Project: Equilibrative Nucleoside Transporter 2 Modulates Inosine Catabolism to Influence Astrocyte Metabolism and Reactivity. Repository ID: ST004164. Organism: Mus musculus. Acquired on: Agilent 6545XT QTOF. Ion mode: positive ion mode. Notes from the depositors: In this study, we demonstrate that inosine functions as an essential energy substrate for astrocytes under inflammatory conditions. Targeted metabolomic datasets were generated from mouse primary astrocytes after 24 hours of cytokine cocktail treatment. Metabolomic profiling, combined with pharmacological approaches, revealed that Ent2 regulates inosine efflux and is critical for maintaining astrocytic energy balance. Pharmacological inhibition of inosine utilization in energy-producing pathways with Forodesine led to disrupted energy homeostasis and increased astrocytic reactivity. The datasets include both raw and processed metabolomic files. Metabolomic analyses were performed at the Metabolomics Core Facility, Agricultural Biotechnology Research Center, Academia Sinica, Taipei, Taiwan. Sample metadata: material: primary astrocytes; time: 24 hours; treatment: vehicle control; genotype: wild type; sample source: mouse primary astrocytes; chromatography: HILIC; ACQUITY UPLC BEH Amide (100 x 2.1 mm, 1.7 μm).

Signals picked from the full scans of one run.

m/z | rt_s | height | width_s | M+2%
129.101 | 567 | 3.4e2 | 8 | -
175.119 | 567 | 3.3e2 | 4 | -
223.044 | 567 | 2.9e2 | 7 | -
430.160 | 569 | 2.6e2 | 4 | -
184.073 | 571 | 4.6e2 | 137 | -
421.328 | 571 | 3.4e2 | 7 | -
155.069 | 571 | 2.9e2 | 5 | -
375.097 | 572 | 3.6e2 | 28 | -
79.054 | 573 | 3.8e2 | 15 | -
250.986 | 573 | 2.8e2 | 11 | -
135.044 | 573 | 2.4e2 | 4 | -
137.097 | 573 | 3.3e2 | 14 | -
100.075 | 574 | 3.5e2 | 6 | -
111.080 | 574 | 4.9e2 | 8 | -
138.950 | 575 | 4.1e2 | 7 | -
125.071 | 575 | 2.5e2 | 5 | -
121.101 | 575 | 4.1e2 | 12 | -
330.231 | 576 | 1.2e3 | 45 | -
82.914 | 576 | 5.7e2 | 427 | -
154.085 | 576 | 3.0e2 | 5 | -
81.913 | 577 | 6.0e2 | 171 | -
223.044 | 578 | 2.7e2 | 9 | -
153.138 | 578 | 2.3e2 | 4 | -
100.075 | 580 | 3.8e2 | 3 | -
153.091 | 581 | 3.4e2 | 31 | -
128.070 | 581 | 3.4e2 | 31 | -
337.141 | 582 | 2.9e2 | 3 | -
108.044 | 585 | 3.3e2 | 10 | -
137.096 | 585 | 3.6e2 | 2 | -
129.102 | 587 | 3.0e2 | 7 | -
130.159 | 587 | 2.8e2 | 6 | -
107.085 | 588 | 3.2e2 | 6 | -
156.138 | 589 | 3.2e2 | 5 | -
55.054 | 589 | 3.1e2 | 4 | -
138.951 | 589 | 3.6e2 | 7 | -
212.094 | 591 | 6.3e2 | 163 | -
250.986 | 592 | 3.2e2 | 10 | -
176.091 | 593 | 3.6e2 | 11 | -
413.264 | 594 | 3.2e2 | 10 | -
153.138 | 594 | 2.6e2 | 5 | -
430.159 | 594 | 3.4e2 | 12 | -
155.070 | 594 | 3.0e2 | 8 | -
109.064 | 595 | 4.0e2 | 22 | -
129.101 | 596 | 2.9e2 | 7 | -
125.071 | 596 | 2.8e2 | 8 | -
343.143 | 596 | 2.8e2 | 5 | -
130.159 | 597 | 3.9e2 | 17 | -
122.096 | 597 | 2.9e2 | 4 | -
156.138 | 598 | 2.9e2 | 4 | -
139.075 | 599 | 3.7e2 | 3 | -
111.080 | 600 | 4.5e2 | 5 | -
375.097 | 600 | 3.1e2 | 11 | -
55.054 | 600 | 2.7e2 | 6 | -
119.087 | 600 | 2.7e2 | 6 | -
84.045 | 601 | 3.0e2 | 5 | -
183.101 | 601 | 2.7e2 | 8 | -
78.984 | 602 | 1.1e3 | 166 | -
281.048 | 602 | 7.0e2 | 162 | -
413.264 | 603 | 2.9e2 | 3 | -
337.141 | 603 | 2.3e2 | 2 | -
136.062 | 604 | 3.9e2 | 40 | -
152.070 | 604 | 3.2e2 | 10 | -
359.123 | 605 | 6.6e2 | 156 | -
123.055 | 605 | 2.6e2 | 5 | -
124.076 | 607 | 3.1e2 | 11 | -
153.138 | 607 | 3.0e2 | 3 | -
119.087 | 607 | 2.9e2 | 4 | -
343.144 | 608 | 2.6e2 | 3 | -
109.064 | 608 | 4.1e2 | 7 | -
100.075 | 609 | 3.2e2 | 5 | -
139.075 | 610 | 3.5e2 | 8 | -
138.951 | 611 | 3.0e2 | 9 | -
125.071 | 612 | 3.0e2 | 9 | -
165.053 | 612 | 3.5e2 | 2 | -
320.873 | 612 | 2.9e2 | 7 | -
127.074 | 613 | 3.5e2 | 11 | -
137.097 | 614 | 3.7e2 | 14 | -
243.217 | 615 | 5.1e2 | 30 | -
111.080 | 615 | 5.1e2 | 13 | -
130.159 | 616 | 3.6e2 | 7 | -
123.055 | 617 | 3.4e2 | 5 | -
100.075 | 617 | 3.6e2 | 6 | -
139.075 | 618 | 2.8e2 | 6 | -
250.986 | 620 | 3.5e2 | 25 | -
128.070 | 621 | 3.8e2 | 4 | -
156.138 | 624 | 3.1e2 | 4 | -
125.095 | 624 | 3.2e2 | 3 | -
111.044 | 625 | 2.8e2 | 4 | -
129.101 | 625 | 2.8e2 | 5 | -
235.060 | 626 | 5.6e2 | 162 | -
182.080 | 626 | 3.5e2 | 3 | -
153.091 | 626 | 4.1e2 | 26 | -
121.064 | 626 | 2.9e2 | 4 | -
436.111 | 627 | 3.6e2 | 2 | -
413.264 | 627 | 3.2e2 | 22 | -
200.094 | 627 | 7.2e2 | 3 | -
130.159 | 627 | 3.5e2 | 14 | -
375.097 | 628 | 3.5e2 | 24 | -
391.283 | 628 | 2.5e2 | 3 | -
85.910 | 629 | 9.6e2 | 264 | -
122.096 | 629 | 3.1e2 | 7 | -
330.231 | 630 | 2.9e2 | 8 | -
109.064 | 632 | 4.2e2 | 17 | -
84.045 | 634 | 3.4e2 | 3 | -
116.070 | 634 | 2.5e2 | 3 | -
198.196 | 635 | 3.9e2 | 20 | -
250.986 | 635 | 3.6e2 | 6 | -
182.082 | 635 | 3.7e2 | 3 | -
100.076 | 635 | 2.9e2 | 3 | -
320.872 | 636 | 3.5e2 | 7 | -
184.073 | 636 | 3.4e2 | 12 | -
55.054 | 636 | 3.4e2 | 9 | -
330.231 | 637 | 2.3e2 | 4 | -
111.080 | 641 | 5.0e2 | 8 | -
128.070 | 642 | 3.2e2 | 15 | -
425.361 | 642 | 2.8e2 | 3 | -
156.961 | 643 | 5.9e2 | 82 | -
413.264 | 643 | 3.3e2 | 26 | -
108.044 | 644 | 2.6e2 | 4 | -
139.075 | 645 | 3.4e2 | 12 | -
136.062 | 645 | 3.3e2 | 6 | -
79.054 | 645 | 4.8e2 | 56 | -
138.951 | 646 | 3.6e2 | 39 | -
447.343 | 646 | 3.3e2 | 4 | -
55.054 | 646 | 2.8e2 | 7 | -
182.080 | 646 | 2.7e2 | 3 | -
96.080 | 647 | 4.4e2 | 59 | -
375.097 | 647 | 3.2e2 | 5 | -
111.044 | 647 | 3.4e2 | 4 | -
107.086 | 649 | 2.6e2 | 5 | -
137.096 | 650 | 3.5e2 | 6 | -
155.069 | 650 | 3.2e2 | 12 | -
430.160 | 650 | 2.9e2 | 7 | -
223.044 | 651 | 3.5e2 | 5 | -
156.138 | 652 | 3.2e2 | 5 | -
198.196 | 654 | 4.2e2 | 26 | -
127.074 | 655 | 4.3e2 | 48 | -
250.986 | 655 | 4.1e2 | 17 | -
183.101 | 656 | 3.1e2 | 7 | -
619.181 | 658 | 2.2e2 | 4 | -
165.054 | 659 | 4.6e2 | 7 | -
121.064 | 659 | 2.9e2 | 5 | -
130.159 | 660 | 4.5e2 | 29 | -
79.054 | 661 | 3.7e2 | 6 | -
223.045 | 661 | 2.5e2 | 3 | -
111.080 | 662 | 5.7e2 | 10 | -
182.080 | 662 | 2.8e2 | 4 | -
152.070 | 663 | 3.2e2 | 5 | -
100.076 | 664 | 3.2e2 | 4 | -
137.097 | 665 | 3.4e2 | 8 | -
128.070 | 665 | 4.3e2 | 18 | -
375.097 | 665 | 3.7e2 | 5 | -
111.044 | 666 | 2.8e2 | 5 | -
138.951 | 666 | 3.0e2 | 4 | -
107.086 | 668 | 3.3e2 | 3 | -
110.096 | 669 | 4.5e2 | 30 | -
111.080 | 671 | 4.4e2 | 10 | -
165.054 | 672 | 2.4e2 | 3 | -
139.075 | 672 | 3.8e2 | 23 | -
153.091 | 672 | 3.1e2 | 4 | -
183.101 | 672 | 2.5e2 | 4 | -
223.044 | 674 | 3.0e2 | 2 | -
125.071 | 674 | 2.9e2 | 17 | -
195.137 | 674 | 2.9e2 | 7 | -
109.064 | 675 | 5.4e2 | 17 | -
79.054 | 675 | 4.1e2 | 26 | -
84.045 | 676 | 2.7e2 | 4 | -
122.096 | 677 | 3.8e2 | 8 | -
152.070 | 677 | 3.2e2 | 10 | -
108.044 | 677 | 4.9e2 | 8 | -
399.346 | 680 | 6.2e2 | 148 | -
137.096 | 680 | 3.4e2 | 9 | -
125.096 | 680 | 3.0e2 | 8 | -
149.023 | 681 | 7.7e2 | 49 | -
320.873 | 681 | 2.9e2 | 3 | -
153.091 | 682 | 3.7e2 | 8 | -
391.283 | 682 | 3.6e2 | 24 | -
438.100 | 683 | 3.9e2 | 33 | -
100.076 | 684 | 3.0e2 | 3 | -
202.105 | 684 | 3.4e2 | 15 | -
123.055 | 684 | 2.9e2 | 4 | -
84.045 | 684 | 2.9e2 | 3 | -
107.086 | 685 | 3.0e2 | 5 | -
109.064 | 685 | 4.9e2 | 8 | -
203.222 | 685 | 3.1e2 | 5 | -
155.069 | 686 | 3.9e2 | 43 | -
122.096 | 686 | 3.2e2 | 4 | -
447.343 | 688 | 6.4e2 | 24 | -
136.062 | 688 | 3.6e2 | 16 | -
112.076 | 688 | 3.4e2 | 3 | -
425.362 | 689 | 5.5e2 | 26 | -
413.264 | 689 | 4.5e2 | 116 | -
55.054 | 689 | 3.5e2 | 16 | -
463.317 | 689 | 3.1e2 | 7 | -
183.101 | 689 | 3.0e2 | 5 | -
449.358 | 691 | 4.6e2 | 40 | -
122.096 | 691 | 3.1e2 | 5 | -
128.070 | 693 | 4.3e2 | 11 | -
141.091 | 693 | 3.3e2 | 4 | -
119.087 | 695 | 3.5e2 | 16 | -
